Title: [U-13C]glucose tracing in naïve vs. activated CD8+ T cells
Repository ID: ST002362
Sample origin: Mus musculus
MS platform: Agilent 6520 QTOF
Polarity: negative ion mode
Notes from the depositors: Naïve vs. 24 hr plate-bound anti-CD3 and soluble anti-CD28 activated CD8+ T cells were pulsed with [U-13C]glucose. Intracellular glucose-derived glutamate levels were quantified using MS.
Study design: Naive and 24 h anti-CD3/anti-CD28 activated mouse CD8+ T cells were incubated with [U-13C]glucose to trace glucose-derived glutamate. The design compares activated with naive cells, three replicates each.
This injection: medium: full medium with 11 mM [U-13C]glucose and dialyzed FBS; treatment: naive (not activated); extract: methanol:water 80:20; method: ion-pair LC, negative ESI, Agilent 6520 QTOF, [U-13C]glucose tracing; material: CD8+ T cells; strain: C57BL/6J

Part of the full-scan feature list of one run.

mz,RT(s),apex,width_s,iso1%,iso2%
431.018,107,1.5e3,4,-,-
530.996,107,1.7e3,2,-,-
264.998,107,1.6e3,3,-,-
287.004,107,1.8e3,2,-,-
315.010,107,1.3e3,7,-,-
419.016,107,1.5e3,2,-,-
127.074,107,1.3e3,3,-,-
223.011,107,1.3e3,2,-,-
251.007,107,1.2e3,1,-,-
411.008,108,1.4e3,3,-,-
253.001,108,1.3e3,2,-,-
487.014,108,1.2e3,1,-,-
339.005,108,2.4e3,3,13,-
69.998,108,1.7e3,19,-,-
413.017,108,1.4e3,2,-,-
133.006,108,1.5e3,4,-,-
481.010,108,1.3e3,3,-,-
517.025,108,1.3e3,2,-,-
251.001,108,1.8e3,1,-,-
262.998,108,1.3e3,3,-,-
260.997,108,1.3e3,2,-,-
255.013,108,1.1e3,2,-,-
92.995,109,2.9e3,3,-,-
278.992,109,1.7e3,1,-,-
469.016,109,1.4e3,3,-,-
533.022,109,1.2e3,3,-,-
333.009,109,1.7e3,2,-,-
134.893,109,1.2e3,4,-,-
153.066,109,1.5e3,2,-,-
680.987,109,1.3e3,1,-,-
744.974,109,1.2e3,2,-,-
551.022,109,1.2e3,2,-,-
429.017,109,1.2e3,2,-,-
269.141,109,2.7e3,2,-,-
114.991,109,2.4e3,6,-,-
419.011,109,1.6e3,2,-,-
630.980,110,3.2e3,1,19,-
301.005,110,2.1e3,3,-,-
179.035,110,1.9e3,2,-,-
387.014,110,1.9e3,3,-,-
122.000,110,1.6e3,2,-,-
151.999,110,1.4e3,2,-,-
694.980,110,2.1e3,2,26,-
105.960,110,1.9e3,1,-,-
353.011,110,1.9e3,2,-,-
186.003,110,1.8e3,1,-,-
186.988,110,2.3e3,1,-,-
132.923,110,1.2e3,5,-,-
117.055,110,3.1e3,1,-,-
144.923,110,2.3e3,7,-,-
479.012,111,3.0e3,3,-,-
533.016,111,3.4e3,2,-,-
565.022,111,3.3e3,1,-,-
503.014,111,3.3e3,2,-,-
443.012,111,3.2e3,2,-,-
521.019,111,3.0e3,2,-,-
541.023,111,2.8e3,2,-,-
665.034,111,1.6e3,2,-,-
159.065,111,3.6e3,1,-,-
543.022,111,3.6e3,2,-,-
427.013,111,3.6e3,2,-,-
411.012,111,3.6e3,2,-,-
479.018,111,3.6e3,1,-,-
523.022,111,3.6e3,2,-,-
511.016,111,3.5e3,2,-,-
527.026,111,3.5e3,2,22,101
491.017,111,3.5e3,2,21,103
631.003,111,3.5e3,2,-,-
485.013,111,3.4e3,2,-,-
461.015,111,3.3e3,1,-,-
547.021,111,3.3e3,2,-,-
561.021,111,3.2e3,2,-,-
525.020,111,3.2e3,2,-,-
537.020,111,3.2e3,2,-,-
489.015,111,3.1e3,2,30,-
475.018,111,3.1e3,2,-,-
607.027,111,3.1e3,2,-,-
535.016,111,3.1e3,2,-,-
553.022,111,3.0e3,2,-,-
591.027,111,3.0e3,2,-,-
549.021,111,3.0e3,2,-,-
517.016,111,3.0e3,2,-,-
539.022,111,3.0e3,2,-,-
575.024,111,2.9e3,2,-,-
573.026,111,2.9e3,2,-,-
551.016,111,2.9e3,2,-,-
579.024,111,2.9e3,2,-,-
583.022,111,2.8e3,2,-,-
557.022,111,2.8e3,2,-,-
601.021,111,2.8e3,2,-,-
571.024,111,2.7e3,2,-,-
569.023,111,2.7e3,2,-,-
603.024,111,2.6e3,2,-,-
599.022,111,2.6e3,2,-,-
655.033,111,2.5e3,2,-,-
597.026,111,2.5e3,2,-,-
585.026,111,2.5e3,2,-,-
589.028,111,2.4e3,2,-,-
617.025,111,2.4e3,2,-,-
619.028,111,2.4e3,2,-,-
653.029,111,2.3e3,2,-,-
615.024,111,2.3e3,2,-,-
635.031,111,2.3e3,2,-,-
651.026,111,2.2e3,2,-,-
637.031,111,2.2e3,2,-,-
629.030,111,2.2e3,2,-,-
673.034,111,2.1e3,2,-,-
201.077,111,2.0e3,2,-,-
705.040,111,1.9e3,2,-,-
671.035,111,1.8e3,2,-,-
649.031,111,1.8e3,2,-,-
727.030,111,1.8e3,2,-,-
693.032,111,1.7e3,2,-,-
173.080,111,1.7e3,1,-,-
173.043,111,1.6e3,1,-,-
697.034,111,1.6e3,2,-,-
667.027,111,1.5e3,2,-,-
532.005,111,1.2e3,1,-,-
144.041,111,1.1e3,4,-,-
519.021,111,3.4e3,2,-,-
609.032,111,3.3e3,2,-,-
577.028,111,3.3e3,2,-,-
627.032,111,3.1e3,2,-,-
613.023,111,3.1e3,2,-,-
677.034,111,2.9e3,1,-,-
605.032,111,2.9e3,2,-,-
587.028,111,2.8e3,2,-,-
695.015,111,2.8e3,1,-,-
611.023,111,2.8e3,2,-,-
511.023,111,2.7e3,2,-,-
115.000,111,2.7e3,1,-,-
593.023,111,2.7e3,2,-,-
567.021,111,2.7e3,2,-,-
633.030,111,2.6e3,2,-,-
659.033,111,2.6e3,2,-,-
535.025,111,2.5e3,2,-,-
623.031,111,2.5e3,2,-,-
641.034,111,2.5e3,2,-,-
621.030,111,2.5e3,2,-,-
205.001,111,2.4e3,2,-,-
663.025,111,2.4e3,2,-,-
271.003,111,2.4e3,2,-,-
691.030,111,2.4e3,2,-,-
196.996,111,2.3e3,1,-,-
643.026,111,2.3e3,2,-,-
625.026,111,2.3e3,2,-,-
647.032,111,2.2e3,2,-,-
171.066,111,2.2e3,1,-,-
681.013,111,2.2e3,2,-,-
661.028,111,2.1e3,2,-,-
657.028,111,2.0e3,2,-,-
707.032,111,2.0e3,1,-,-
709.037,111,1.9e3,2,-,-
701.034,111,1.9e3,2,-,-
639.034,111,1.9e3,2,-,-
741.031,111,1.9e3,2,-,-
675.028,111,1.9e3,2,-,-
683.037,111,1.8e3,2,-,-
687.039,111,1.8e3,2,-,-
685.034,111,1.8e3,2,-,-
719.039,111,1.8e3,2,-,-
679.027,111,1.8e3,1,-,-
689.033,111,1.7e3,2,-,-
713.027,111,1.7e3,2,-,-
705.033,111,1.7e3,2,-,-
207.011,111,1.7e3,2,-,-
731.022,111,1.6e3,2,-,-
717.036,111,1.5e3,1,-,-
703.031,111,1.5e3,2,-,-
739.036,111,1.5e3,2,-,-
755.040,111,1.5e3,2,-,-
737.036,111,1.4e3,2,-,-
699.031,111,1.4e3,2,-,-
725.034,111,1.4e3,2,-,-
777.035,111,1.4e3,1,-,-
733.038,111,1.3e3,1,-,-
729.030,111,1.3e3,2,-,-
753.039,111,1.2e3,2,-,-
735.037,111,1.2e3,1,-,-
715.034,111,1.2e3,2,-,-
751.037,111,1.2e3,2,-,-
749.039,111,1.2e3,2,-,-
747.033,111,1.1e3,1,-,-
757.035,111,1.1e3,2,-,-
743.032,111,1.1e3,1,-,-
803.038,111,1.1e3,1,-,-
763.033,111,1.1e3,1,-,-
422.243,112,3.5e3,1,-,-
252.997,112,2.6e3,2,-,-
463.327,112,2.3e3,1,-,-
170.996,112,2.1e3,1,-,-
453.300,112,2.1e3,1,-,-
73.029,112,2.1e3,1,-,-
723.031,112,1.8e3,2,-,-
435.287,112,1.7e3,1,-,-
759.040,112,1.5e3,1,-,-
146.989,112,1.4e3,2,-,-
697.030,112,1.3e3,3,-,-
773.030,112,1.3e3,2,-,-
721.036,112,1.2e3,2,-,-
791.029,112,1.1e3,1,-,-
809.039,112,1.1e3,1,-,-
438.314,112,2.6e3,1,-,-
507.384,112,2.4e3,1,-,-
142.993,112,2.3e3,2,-,-
185.007,112,2.1e3,1,-,-
477.345,112,2.0e3,2,-,-
217.014,112,1.2e3,2,-,-
483.309,112,2.3e3,1,-,-
405.249,112,1.9e3,1,-,-
121.026,112,1.3e3,1,-,-
441.263,112,2.5e3,1,-,-
386.170,112,1.9e3,1,-,-
136.961,113,2.9e3,1,-,-
203.000,113,2.5e3,1,-,-
172.998,113,2.3e3,2,-,-
161.046,113,2.2e3,5,-,-
135.970,113,2.8e3,1,-,-
229.052,113,1.8e3,1,-,-
319.233,113,1.6e3,2,-,-
363.222,113,1.5e3,2,-,-
101.002,113,2.8e3,1,-,-
85.029,113,2.8e3,1,-,-
59.013,113,2.2e3,2,-,-
175.061,113,2.1e3,2,-,-
305.216,113,1.9e3,2,-,-
335.192,113,1.7e3,1,-,-
295.139,113,1.6e3,1,-,-
291.204,113,1.3e3,1,-,-
153.001,114,2.6e3,1,-,-
399.124,114,1.1e3,2,-,-
285.130,115,2.7e3,2,-,-
371.204,115,1.1e3,3,-,-
227.984,115,1.3e3,4,-,-
248.975,118,2.0e3,4,-,-
126.904,119,2.9e3,2,-,-
242.016,119,2.6e3,1,-,-
393.007,119,1.1e3,9,-,-
341.182,119,1.2e3,3,-,-
203.000,120,1.8e3,2,-,-
200.993,120,1.3e3,2,-,-
375.008,121,1.3e3,7,-,-
373.011,121,1.6e3,12,-,-
281.000,121,1.1e3,5,-,-
321.010,121,1.1e3,2,-,-
249.155,121,2.8e3,3,23,-
401.014,121,1.1e3,5,-,-
241.009,121,1.7e3,2,-,-
273.016,121,1.3e3,4,-,-
325.010,121,1.1e3,2,-,-
399.015,121,1.1e3,4,-,-
313.009,121,1.1e3,8,-,-
363.013,121,1.1e3,10,-,-
337.014,122,1.3e3,2,-,-
317.008,122,1.2e3,4,-,-
345.003,122,1.1e3,5,-,-
290.063,122,2.8e3,2,-,-
248.979,122,2.4e3,2,-,-
343.010,122,1.4e3,10,-,-
419.016,122,1.3e3,8,-,-
391.009,122,1.3e3,3,-,-
223.017,122,1.3e3,2,-,-
379.005,122,1.2e3,4,-,-
345.009,122,1.1e3,3,-,-
287.007,122,1.1e3,3,-,-
383.015,122,1.1e3,5,-,-
226.988,122,3.5e3,3,-,-
144.042,122,3.4e3,1,-,-
145.049,122,3.0e3,4,-,-
323.011,122,1.6e3,12,-,-
269.003,122,1.3e3,7,-,-
451.021,122,1.2e3,6,-,-
387.021,122,1.1e3,5,-,-
305.015,122,1.1e3,5,-,-
114.992,122,2.5e3,2,-,-
339.010,122,1.1e3,7,-,-
178.052,122,1.1e3,1,-,-
309.004,123,1.5e3,14,-,-
294.999,123,1.1e3,3,-,-
321.012,123,1.1e3,11,-,-
182.991,123,1.7e3,5,-,-
291.010,123,1.5e3,13,-,-
159.066,123,1.3e3,4,-,-
281.005,123,1.2e3,3,-,-
226.990,123,3.2e3,4,-,-
124.991,123,2.6e3,2,-,-
144.994,123,1.9e3,5,-,-
209.008,123,1.8e3,12,-,-
165.019,123,1.6e3,2,-,-
277.000,123,1.4e3,5,-,-
341.010,123,1.4e3,3,-,-
265.001,123,1.2e3,11,-,-
218.994,123,1.2e3,5,-,-
278.998,123,1.2e3,4,-,-
225.006,123,1.2e3,4,-,-
325.003,123,1.1e3,3,-,-
251.007,123,1.1e3,5,-,-
244.999,123,1.8e3,6,-,-
455.014,123,1.4e3,10,-,-
359.010,123,1.3e3,4,-,-
421.983,123,1.2e3,3,-,-
357.007,123,1.1e3,2,-,-
425.005,123,1.1e3,4,-,-
144.998,124,1.7e3,3,-,-
130.993,124,1.1e3,4,-,-
230.055,124,2.6e3,1,-,-
89.023,124,1.5e3,3,-,-
369.011,124,1.1e3,2,-,-
391.011,124,1.1e3,2,-,-
223.015,124,1.1e3,1,-,-
194.994,124,1.5e3,7,-,-
285.006,124,1.3e3,6,-,-
381.011,124,1.2e3,4,-,-
317.010,124,1.1e3,3,-,-
487.017,124,1.1e3,2,-,-
199.009,124,2.8e3,2,-,-
267.009,124,1.5e3,4,-,-
133.050,124,1.5e3,9,-,-
307.006,124,1.3e3,5,-,-
395.010,124,1.1e3,8,-,-
329.004,124,1.1e3,8,-,-
355.017,124,1.4e3,2,-,-
405.012,124,1.1e3,3,-,-
114.998,125,3.0e3,1,-,-
357.012,125,1.2e3,3,-,-
144.994,125,2.8e3,4,-,-
188.040,126,3.2e3,2,-,-
193.092,126,1.3e3,2,-,-
337.018,126,1.2e3,6,-,-
239.060,126,2.9e3,2,-,-
159.028,126,1.4e3,2,-,-
301.124,126,2.2e3,5,-,-
161.046,126,2.2e3,16,-,-
475.012,126,1.2e3,2,-,-
331.004,126,1.2e3,11,-,-
281.101,127,1.1e3,13,-,-
259.005,127,1.6e3,8,-,-
391.009,127,1.1e3,1,-,-
131.034,128,2.1e3,5,-,-
182.992,128,1.8e3,6,-,-
373.007,128,1.6e3,2,-,-
343.004,128,1.3e3,2,-,-
381.004,128,1.1e3,1,-,-
339.204,128,2.0e3,4,33,-
144.999,128,1.3e3,1,-,-
333.013,128,1.1e3,2,-,-
325.009,128,1.1e3,7,-,-
399.019,129,1.2e3,10,-,-
248.980,129,2.5e3,4,-,-
117.019,129,1.2e3,7,-,-
223.018,129,1.4e3,5,-,-
311.013,129,1.2e3,4,-,-
337.014,129,1.1e3,3,-,-
182.994,129,1.7e3,1,-,-
297.156,130,2.2e3,5,21,-
171.012,130,1.5e3,3,-,-
381.012,130,1.1e3,2,-,-
153.000,130,1.2e3,2,-,-
389.010,130,1.2e3,11,-,-
241.010,130,1.5e3,6,-,-
269.001,131,1.2e3,1,-,-
144.995,131,1.1e3,2,-,-
419.022,131,1.2e3,3,-,-
411.011,132,1.1e3,2,-,-
361.003,132,2.2e3,17,-,-
114.991,132,3.4e3,22,-,-
339.010,133,1.2e3,2,-,-
355.015,133,1.8e3,13,-,-
457.017,133,1.2e3,9,-,-
377.009,133,1.1e3,7,-,-
391.006,133,1.4e3,8,-,-
268.996,133,1.3e3,3,-,-
278.993,134,1.2e3,3,-,-
357.006,134,1.1e3,3,-,-
357.011,134,1.2e3,8,-,-
407.011,135,1.3e3,1,-,-
355.011,135,1.7e3,2,-,-
323.009,135,1.5e3,5,-,-
321.013,135,1.3e3,5,-,-
385.013,135,1.2e3,5,-,-
453.018,135,1.3e3,8,-,-
259.006,135,1.5e3,4,-,-
433.019,135,1.2e3,10,-,-
411.010,136,1.2e3,2,-,-
457.011,136,1.1e3,3,-,-
341.007,136,1.4e3,12,-,-
188.986,136,1.5e3,4,-,-
194.998,136,1.2e3,10,-,-
421.018,136,1.1e3,10,-,-
289.010,136,1.1e3,10,-,-
413.010,137,1.4e3,2,-,-
277.002,137,1.3e3,7,-,-
437.017,137,1.5e3,26,-,-
331.005,137,1.2e3,6,-,-
335.010,137,1.2e3,1,-,-
449.017,137,1.3e3,19,-,-
278.997,137,1.2e3,5,-,-
451.019,137,1.1e3,6,-,-
499.019,137,1.1e3,19,-,-
281.000,137,1.1e3,3,-,-
